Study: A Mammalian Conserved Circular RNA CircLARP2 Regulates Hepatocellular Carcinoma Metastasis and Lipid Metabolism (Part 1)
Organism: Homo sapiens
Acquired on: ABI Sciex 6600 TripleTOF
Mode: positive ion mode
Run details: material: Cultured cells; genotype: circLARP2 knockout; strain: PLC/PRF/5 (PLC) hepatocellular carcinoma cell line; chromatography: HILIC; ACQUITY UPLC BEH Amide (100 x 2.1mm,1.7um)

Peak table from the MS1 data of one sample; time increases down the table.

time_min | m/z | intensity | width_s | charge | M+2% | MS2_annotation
8.12 | 392.125 | 2.0e4 | 4 | 1 | - |
8.14 | 242.643 | 6.2e5 | 4 | 2 | - |
8.15 | 484.275 | 1.8e5 | 5 | 1 | 5 |
8.15 | 484.973 | 4.4e4 | 5 | 1 | 6 |
8.17 | 369.248 | 1.3e5 | 8 | 1 | 4 |
8.18 | 262.049 | 3.2e4 | 6 | 1 | - |
8.19 | 613.157 | 5.7e4 | 6 | 1 | 24 |
8.19 | 307.082 | 4.1e4 | 3 | 2 | - |
8.22 | 98.983 | 3.0e4 | 17 | - | - |
8.25 | 206.053 | 6.0e4 | 23 | - | - | C5H14NNaO4P+
8.26 | 184.072 | 7.3e6 | 20 | 1 | - | C5H15NO4P+
8.26 | 124.999 | 6.4e4 | 23 | 1 | - |
8.29 | 550.201 | 1.1e5 | 10 | 1 | 4 |
8.29 | 86.096 | 3.8e4 | 20 | 1 | - | C5H12N+
8.30 | 367.138 | 3.3e6 | 14 | 1 | 2 | C10H29N2O8P2+
8.30 | 287.171 | 3.6e4 | 9 | - | - |
8.31 | 104.106 | 7.6e4 | 12 | - | - |
8.31 | 186.077 | 5.4e4 | 25 | - | - |
8.31 | 183.506 | 3.2e4 | 22 | - | - |
8.34 | 389.118 | 3.9e4 | 17 | - | - |
8.36 | 358.186 | 2.4e4 | 7 | - | - |
8.39 | 389.122 | 2.9e4 | 3 | - | - |
8.39 | 358.181 | 3.7e4 | 11 | - | - |
8.39 | 183.508 | 2.5e4 | 5 | - | - |
8.44 | 358.183 | 3.7e4 | 9 | - | - |
8.49 | 427.102 | 2.9e4 | 31 | - | - |
8.51 | 262.048 | 4.5e4 | 5 | - | - |
8.56 | 358.185 | 3.4e4 | 3 | - | - |
8.69 | 857.373 | 4.1e4 | 5 | - | - |
8.69 | 952.410 | 4.0e4 | 5 | - | - |
8.69 | 857.471 | 3.9e4 | 5 | - | - |
8.69 | 952.518 | 3.7e4 | 6 | 1 | - |
8.69 | 1071.589 | 3.4e4 | 5 | - | - |
8.69 | 952.744 | 3.4e4 | 5 | - | - |
8.69 | 857.268 | 3.4e4 | 5 | 2 | - |
8.69 | 714.645 | 3.0e4 | 5 | - | - |
8.69 | 779.700 | 3.0e4 | 5 | - | - |
8.69 | 952.856 | 2.7e4 | 3 | - | - |
8.69 | 952.304 | 2.1e4 | 5 | 3 | - |
8.69 | 714.566 | 2.1e4 | 4 | 3 | - |
8.69 | 659.821 | 2.0e4 | 5 | - | - |
8.69 | 1071.210 | 2.0e4 | 5 | 2 | - |
8.70 | 779.522 | 4.7e4 | 4 | - | - |
8.70 | 779.619 | 4.0e4 | 5 | - | - |
8.70 | 1071.461 | 3.8e4 | 5 | - | - |
8.70 | 857.572 | 3.6e4 | 5 | - | - |
8.70 | 779.433 | 3.3e4 | 5 | - | - |
8.70 | 714.812 | 3.0e4 | 5 | - | - |
8.70 | 714.727 | 2.8e4 | 4 | - | - |
8.70 | 1071.337 | 2.6e4 | 5 | 2 | - |
8.70 | 857.175 | 2.1e4 | 6 | 2 | - |
8.71 | 779.513 | 3.6e4 | 6 | - | - |
8.71 | 779.607 | 3.1e4 | 5 | - | - |
8.72 | 779.794 | 2.9e4 | 5 | - | - |
8.80 | 262.049 | 7.6e4 | 40 | 1 | 5 |
9.05 | 358.183 | 5.0e4 | 58 | - | - |
9.07 | 399.142 | 7.1e4 | 68 | 1 | - |
9.32 | 175.118 | 6.0e4 | 60 | - | - |
9.33 | 156.076 | 2.6e4 | 72 | - | - |
